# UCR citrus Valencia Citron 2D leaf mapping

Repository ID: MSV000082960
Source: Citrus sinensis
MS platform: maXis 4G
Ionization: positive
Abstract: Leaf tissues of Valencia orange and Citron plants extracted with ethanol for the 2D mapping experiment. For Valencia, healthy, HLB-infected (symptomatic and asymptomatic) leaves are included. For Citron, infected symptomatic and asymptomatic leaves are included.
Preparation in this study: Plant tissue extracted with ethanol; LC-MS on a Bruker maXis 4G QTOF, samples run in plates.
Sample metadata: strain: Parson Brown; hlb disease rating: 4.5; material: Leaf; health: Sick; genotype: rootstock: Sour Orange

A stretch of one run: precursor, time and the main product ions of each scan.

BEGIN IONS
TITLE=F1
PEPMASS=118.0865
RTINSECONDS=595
76.928 11
118.086 100
END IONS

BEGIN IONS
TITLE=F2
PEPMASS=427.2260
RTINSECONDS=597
142.121 6
143.082 6
213.056 6
229.083 8
243.104 8
243.980 6
265.089 13
312.854 8
314.866 7
320.817 6
324.039 6
326.982 6
333.386 6
371.373 7
377.358 8
379.030 6
383.315 8
385.352 6
390.848 6
410.989 8
425.292 10
427.226 100
END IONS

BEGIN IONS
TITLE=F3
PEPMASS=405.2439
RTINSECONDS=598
107.085 11
113.984 11
131.050 34
147.116 10
159.045 26
163.147 23
187.035 16
189.054 100
197.067 12
203.071 20
223.075 10
225.039 11
229.089 11
243.103 18
255.101 96
256.114 15
267.096 10
269.119 89
281.119 28
309.213 11
311.167 10
405.246 40
END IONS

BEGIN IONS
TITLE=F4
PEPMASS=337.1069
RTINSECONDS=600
86.106 10
95.083 8
109.098 9
111.017 8
159.036 8
163.033 8
173.065 8
184.890 14
185.003 8
203.021 12
231.092 10
241.216 32
242.222 10
255.025 8
265.120 8
279.074 22
289.878 10
298.278 11
316.061 9
330.011 8
335.185 100
337.105 94
END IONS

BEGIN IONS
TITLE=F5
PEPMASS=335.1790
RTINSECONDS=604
97.996 11
185.014 25
224.987 16
226.219 11
231.950 16
235.088 12
241.216 44
261.033 13
268.848 11
275.257 9
276.762 11
277.221 10
278.963 9
311.098 11
313.201 19
314.225 10
318.128 11
331.217 24
332.146 11
332.205 11
332.919 12
335.180 100
END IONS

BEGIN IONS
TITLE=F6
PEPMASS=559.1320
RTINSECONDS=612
81.030 4
91.062 3
224.067 6
227.045 4
243.219 4
373.088 7
373.122 5
374.094 4
375.097 4
395.473 4
452.775 3
455.354 5
464.772 3
491.892 5
511.773 4
520.348 4
535.347 5
540.793 4
543.339 4
550.346 4
557.294 3
559.131 100
END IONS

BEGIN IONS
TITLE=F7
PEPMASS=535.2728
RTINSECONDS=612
80.949 7
223.059 11
225.044 13
250.970 9
285.254 9
286.012 11
299.059 17
355.072 10
359.409 8
359.863 9
368.955 9
389.201 7
433.238 9
434.249 12
435.253 9
436.258 13
447.222 19
448.221 8
462.272 10
491.719 7
501.878 8
535.268 100
END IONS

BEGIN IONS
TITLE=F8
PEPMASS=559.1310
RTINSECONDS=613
80.946 3
158.995 3
223.064 3
224.064 3
225.043 3
227.042 3
230.086 3
230.880 3
248.989 4
259.104 4
280.031 4
280.809 3
310.908 3
331.018 5
357.051 4
359.250 3
371.093 3
375.737 4
384.006 3
425.385 4
479.102 3
559.130 100
END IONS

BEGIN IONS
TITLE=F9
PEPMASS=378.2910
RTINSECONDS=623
95.085 3
97.102 3
109.103 3
112.029 6
121.036 3
131.005 5
137.134 2
149.014 4
167.023 3
223.050 8
245.161 10
267.271 10
268.268 3
323.229 5
324.233 3
341.238 14
341.307 15
342.240 8
359.249 15
359.312 9
360.318 3
378.292 100
END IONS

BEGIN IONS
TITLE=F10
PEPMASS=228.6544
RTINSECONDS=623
125.132 24
131.002 89
131.053 40
142.074 13
147.043 20
159.039 45
160.045 19
164.942 16
171.078 39
172.052 22
175.041 100
177.986 21
185.061 34
187.080 93
200.050 17
201.046 23
204.977 20
209.041 28
213.057 84
214.058 40
217.148 73
223.146 21
END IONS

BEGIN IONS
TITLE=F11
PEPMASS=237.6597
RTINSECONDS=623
95.088 4
97.102 9
130.999 9
149.014 49
151.016 5
155.181 12
167.023 21
185.034 3
208.010 4
217.113 5
217.147 100
217.177 4
221.808 8
226.068 6
226.150 71
229.176 8
235.160 11
236.130 3
END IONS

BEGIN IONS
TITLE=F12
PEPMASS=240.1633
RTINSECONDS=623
85.063 6
85.098 10
95.081 4
97.103 7
110.107 4
114.100 7
116.986 5
123.118 9
131.004 22
149.013 80
154.171 6
167.024 46
185.023 5
208.144 23
215.063 5
217.148 52
218.957 5
226.153 100
227.153 5
228.812 5
229.165 10
232.050 5
END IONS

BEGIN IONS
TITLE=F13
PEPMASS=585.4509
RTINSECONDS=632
109.101 11
119.088 18
135.080 10
148.122 13
173.096 10
207.008 11
214.193 10
233.185 15
261.225 10
271.240 11
299.236 9
307.217 14
335.264 18
389.300 13
391.068 13
425.223 12
435.300 11
474.264 19
530.070 10
567.448 15
583.508 11
585.451 100
END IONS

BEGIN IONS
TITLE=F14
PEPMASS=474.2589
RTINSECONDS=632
139.027 8
148.020 8
157.062 8
211.046 10
219.017 16
221.905 7
263.923 8
301.830 8
307.154 18
309.022 7
309.051 8
317.181 23
335.149 12
335.187 8
344.790 10
349.666 10
358.157 10
366.838 10
397.346 10
444.736 10
459.388 8
474.260 100
END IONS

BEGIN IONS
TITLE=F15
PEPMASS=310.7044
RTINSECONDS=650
91.052 37
109.101 36
123.077 37
123.120 37
135.945 34
141.983 44
154.998 34
169.016 34
217.164 39
238.005 36
243.170 40
244.928 36
259.024 53
270.281 53
273.223 43
277.165 49
282.024 49
297.680 46
299.178 79
301.086 41
304.921 36
309.124 100
END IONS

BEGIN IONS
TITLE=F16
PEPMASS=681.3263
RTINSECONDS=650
145.153 5
225.134 6
270.135 5
357.180 7
459.309 7
460.228 8
474.204 13
475.244 13
489.225 7
513.802 6
520.243 6
534.221 9
536.506 7
575.259 74
576.272 28
577.276 13
589.237 7
603.268 8
607.277 7
633.274 5
635.286 100
636.287 48
END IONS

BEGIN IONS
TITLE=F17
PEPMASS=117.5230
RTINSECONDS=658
116.025 54
116.970 100
117.962 38
117.973 49
END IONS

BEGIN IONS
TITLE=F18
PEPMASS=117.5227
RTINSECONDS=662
94.944 92
112.954 46
115.956 100
END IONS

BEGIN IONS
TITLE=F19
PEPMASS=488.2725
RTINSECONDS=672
93.069 2
95.087 2
97.026 3
121.106 4
134.965 2
147.113 2
156.106 2
165.120 2
176.994 2
189.013 2
219.053 3
317.181 21
318.182 3
321.055 2
335.191 19
335.261 4
336.195 5
349.169 6
350.158 5
353.205 3
486.504 3
488.273 100
END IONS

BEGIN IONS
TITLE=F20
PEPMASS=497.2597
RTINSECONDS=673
81.033 15
97.027 16
111.042 15
145.052 29
161.971 15
169.017 22
170.990 20
177.000 17
200.017 15
202.999 15
220.999 18
227.060 25
243.047 18
253.077 16
261.224 32
279.086 20
332.149 20
335.152 100
335.259 24
336.158 18
337.147 47
479.295 21
END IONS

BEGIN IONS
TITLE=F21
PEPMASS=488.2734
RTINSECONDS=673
92.043 6
101.020 4
119.086 4
121.101 14
133.064 7
135.116 9
172.990 4
183.997 5
202.080 4
219.055 5
259.091 6
268.129 4
273.136 4
317.181 21
318.185 5
335.191 70
343.048 6
349.165 6
358.207 5
397.221 4
431.762 4
488.272 100
END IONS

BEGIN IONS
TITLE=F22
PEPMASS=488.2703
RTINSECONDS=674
81.073 9
91.026 8
95.086 7
189.058 7
239.943 10
276.062 12
317.188 29
318.190 20
335.191 26
335.257 8
336.191 15
336.277 7
356.069 13
358.158 12
363.257 8
379.998 8
391.984 10
400.772 12
441.273 9
472.232 8
485.387 8
488.276 100
END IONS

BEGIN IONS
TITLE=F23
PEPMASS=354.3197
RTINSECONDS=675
75.026 12
77.005 13
147.083 8
183.175 10
240.905 7
243.061 9
278.905 14
281.247 10
303.269 12
312.324 7
313.292 9
313.332 7
316.867 7
321.062 11
331.294 29
331.841 12
332.309 10
348.870 7
349.331 20
352.199 7
352.365 13
354.319 100
END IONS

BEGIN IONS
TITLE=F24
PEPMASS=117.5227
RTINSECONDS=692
91.056 76
96.961 81
105.016 90
115.964 100
END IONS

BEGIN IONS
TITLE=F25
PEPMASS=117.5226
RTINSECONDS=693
76.933 100
103.956 42
115.966 58
END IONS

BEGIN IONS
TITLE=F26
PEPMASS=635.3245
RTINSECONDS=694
432.195 1
433.233 3
445.249 2
446.205 3
447.220 6
448.222 3
459.216 2
460.231 2
461.232 5
462.243 2
463.246 3
519.244 2
533.256 3
534.282 1
535.261 2
561.288 13
562.299 4
563.296 7
564.306 4
589.287 2
607.287 1
635.323 100
END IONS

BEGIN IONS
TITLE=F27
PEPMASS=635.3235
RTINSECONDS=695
433.237 2
445.203 2
446.218 1
447.219 3
448.226 1
460.229 4
461.231 4
462.233 2
473.230 1
474.241 1
487.253 1
489.267 1
519.240 1
533.262 3
534.260 2
535.275 2
561.287 13
562.286 4
563.297 4
564.302 1
607.292 2
635.323 100
END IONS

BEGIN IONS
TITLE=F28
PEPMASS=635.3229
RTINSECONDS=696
419.225 1
431.191 1
433.203 1
433.238 1
434.235 1
446.209 1
447.218 3
459.218 2
460.228 3
461.234 6
462.236 2
519.240 1
533.257 2
534.260 1
535.274 2
561.289 10
562.290 3
563.300 4
564.303 2
589.286 1
607.292 1
635.324 100
END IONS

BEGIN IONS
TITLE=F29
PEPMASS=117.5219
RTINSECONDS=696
92.948 100
93.959 41
94.953 55
END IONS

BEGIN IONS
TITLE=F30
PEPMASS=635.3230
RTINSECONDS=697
390.193 1
405.212 1
433.221 1
434.194 1
435.258 2
445.205 1
447.217 4
459.212 3
460.234 5
461.230 3
462.237 2
474.242 1
506.229 1
515.242 1
533.256 3
534.262 1
535.270 2
561.287 9
562.288 4
563.300 2
607.286 2
635.323 100
END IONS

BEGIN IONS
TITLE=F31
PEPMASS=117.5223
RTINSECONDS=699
76.934 100
94.942 95
END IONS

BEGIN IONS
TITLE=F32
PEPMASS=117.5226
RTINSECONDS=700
116.971 37
117.958 100
117.981 64
END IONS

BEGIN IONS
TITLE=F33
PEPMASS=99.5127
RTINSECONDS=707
97.009 100
98.004 27
END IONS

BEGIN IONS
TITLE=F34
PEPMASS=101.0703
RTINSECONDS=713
97.512 7
101.070 100
END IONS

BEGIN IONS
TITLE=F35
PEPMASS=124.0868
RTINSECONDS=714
107.053 2
124.086 100
END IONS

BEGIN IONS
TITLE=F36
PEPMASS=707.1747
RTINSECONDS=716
206.877 2
213.162 3
223.061 3
234.064 3
265.093 2
283.050 3
299.093 3
300.061 6
357.069 5
372.099 3
373.085 3
427.949 3
442.255 3
538.747 3
553.190 3
558.898 2
577.517 3
622.083 2
662.912 3
669.171 3
704.410 4
707.170 100
END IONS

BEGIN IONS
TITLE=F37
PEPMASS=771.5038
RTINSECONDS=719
135.113 6
137.130 5
173.078 6
190.904 6
195.001 8
261.220 8
265.106 4
297.694 7
309.246 4
324.323 5
342.770 4
384.783 4
419.097 5
491.259 6
519.276 6
537.677 7
586.655 5
722.864 4
760.878 5
767.494 5
769.491 8
771.507 100
END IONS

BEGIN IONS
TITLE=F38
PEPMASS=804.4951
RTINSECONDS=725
95.085 10
121.100 16
205.052 10
243.210 12
261.220 19
317.268 10
332.148 11
335.155 11
335.259 33
336.153 9
336.260 27
409.187 12
497.311 48
498.320 10
521.302 10
553.234 10
569.232 9
571.234 11
573.245 9
800.525 87
801.541 32
804.497 100
END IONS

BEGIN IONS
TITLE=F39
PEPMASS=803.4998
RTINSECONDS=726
121.101 2
123.116 2
183.032 2
205.157 3
335.153 3
335.261 5
337.107 2
497.313 9
498.315 2
499.300 2
520.295 5
521.301 7
522.299 3
571.235 4
799.526 100
800.437 2
800.528 52
801.530 6
803.494 35
END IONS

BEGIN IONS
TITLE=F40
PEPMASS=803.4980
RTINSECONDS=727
165.127 4
173.131 3
175.955 2
184.075 3
184.885 4
186.086 3
244.214 3
255.002 3
335.260 5
437.046 3
497.306 13
520.255 3
520.299 9
521.219 3
521.309 8
522.265 3
571.253 3
799.301 3
799.528 100
800.527 33
801.542 8
801.640 3
END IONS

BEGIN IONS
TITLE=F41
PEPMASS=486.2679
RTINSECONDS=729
91.041 44
145.046 12
160.970 9
183.071 10
200.968 10
205.017 11
211.038 9
228.039 11
241.048 9
246.024 10
304.097 16
310.092 34
311.100 18
313.275 17
323.104 23
335.156 25
356.653 11
358.146 100
359.146 62
405.196 10
484.761 15
486.267 34
END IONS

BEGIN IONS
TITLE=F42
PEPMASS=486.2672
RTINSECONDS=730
85.022 16
91.035 20
145.048 25
147.120 18
155.004 14
169.020 22
185.010 14
189.006 36
203.027 17
218.983 17
236.990 21
309.099 24
311.105 27
314.277 14
323.107 40
325.094 16
335.150 40
335.258 15
358.148 100
359.136 54
404.729 14
486.266 50
END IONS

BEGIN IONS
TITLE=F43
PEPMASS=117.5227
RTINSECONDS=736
97.553 100
115.530 66
END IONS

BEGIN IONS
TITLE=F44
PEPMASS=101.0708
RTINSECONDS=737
97.026 6
101.071 100
END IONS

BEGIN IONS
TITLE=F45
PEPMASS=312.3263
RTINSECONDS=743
83.087 9
85.084 10
147.041 8
157.104 9
169.098 11
186.093 8
203.033 9
242.850 9
251.064 8
251.869 8
254.060 6
257.083 11
257.152 8
272.889 14
280.304 8
286.908 9
310.138 20
310.318 22
312.330 100
END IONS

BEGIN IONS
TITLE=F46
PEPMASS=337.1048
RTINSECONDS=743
80.944 9
95.087 19
120.964 8
175.130 9
181.154 8
242.852 8
248.201 10
253.917 5
253.964 8
288.878 9
295.224 9
306.865 7
308.870 8
323.123 16
329.973 8
335.157 7
337.105 100
END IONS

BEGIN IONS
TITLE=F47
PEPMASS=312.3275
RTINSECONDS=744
97.095 6
122.109 7
147.047 9
163.140 7
228.850 7
250.880 5
267.039 9
270.265 8
283.839 10
284.817 8
291.859 4
295.320 7
310.138 7
310.263 9
310.308 6
312.327 100
END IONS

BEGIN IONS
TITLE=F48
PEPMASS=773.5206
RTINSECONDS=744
195.001 2
203.058 2
243.101 2
302.826 1
310.244 2
336.124 1
336.267 3
337.240 2
434.696 2
493.287 3
495.290 3
519.294 5
521.246 2
521.309 2
560.730 2
591.500 2
591.535 2
597.485 2
770.494 2
771.489 2
771.919 2
773.518 100
END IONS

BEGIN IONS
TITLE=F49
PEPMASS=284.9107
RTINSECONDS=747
116.971 34
134.106 12
139.984 13
174.953 12
188.026 14
205.971 17
215.883 12
217.919 13
228.896 23
233.899 32
235.901 16
236.893 13
238.882 34
244.889 12
250.908 16
251.908 32
256.894 27
261.895 100
263.892 35
266.210 12
274.213 12
279.903 78
END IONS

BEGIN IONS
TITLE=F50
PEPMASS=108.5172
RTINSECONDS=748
86.506 32
98.011 25
99.513 100
END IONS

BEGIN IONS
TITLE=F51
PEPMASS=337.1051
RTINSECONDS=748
145.982 13
226.134 10
243.128 8
251.907 8
261.940 10
264.103 8
270.862 8
282.847 9
290.891 9
306.212 13
311.874 15
330.895 10
335.215 8
337.105 100
END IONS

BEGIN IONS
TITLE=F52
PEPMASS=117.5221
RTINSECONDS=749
76.934 55
94.950 100
END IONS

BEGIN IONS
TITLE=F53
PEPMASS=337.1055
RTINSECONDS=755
95.088 12
135.058 12
162.914 9
165.166 13
174.995 8
181.009 10
193.037 8
208.912 9
214.877 7
237.124 7
281.144 6
306.881 10
311.871 7
326.236 12
335.170 7
337.104 100
END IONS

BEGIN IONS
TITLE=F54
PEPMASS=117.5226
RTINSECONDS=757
116.972 100
117.961 54
117.978 21
END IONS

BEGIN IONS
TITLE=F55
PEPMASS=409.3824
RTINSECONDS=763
93.068 31
95.085 11
96.923 14
109.103 31
121.105 13
123.117 30
133.065 13
135.114 11
137.984 12
177.162 14
198.862 13
205.193 11
219.202 12
228.966 17
231.213 15
240.890 14
243.208 28
257.218 23
300.278 12
311.272 12
327.304 19
409.385 100
END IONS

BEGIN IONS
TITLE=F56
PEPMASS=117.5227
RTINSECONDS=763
75.052 100
76.932 84
85.040 80
94.943 80
112.952 88
115.964 48
END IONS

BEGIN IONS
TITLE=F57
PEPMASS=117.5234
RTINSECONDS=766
94.942 100
110.957 68
112.956 59
115.964 39
END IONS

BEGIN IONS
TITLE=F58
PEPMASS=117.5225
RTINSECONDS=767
94.941 100
112.958 86
END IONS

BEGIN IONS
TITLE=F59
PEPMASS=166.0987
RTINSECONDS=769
119.050 17
123.070 8
124.087 22
125.079 17
126.078 9
140.088 11
148.081 13
149.093 15
166.099 100
END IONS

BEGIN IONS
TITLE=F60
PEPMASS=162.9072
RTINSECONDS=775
94.059 46
107.049 23
116.971 44
123.089 26
124.074 37
129.970 42
136.072 18
136.087 22
137.987 21
140.994 27
143.958 43
162.909 100
END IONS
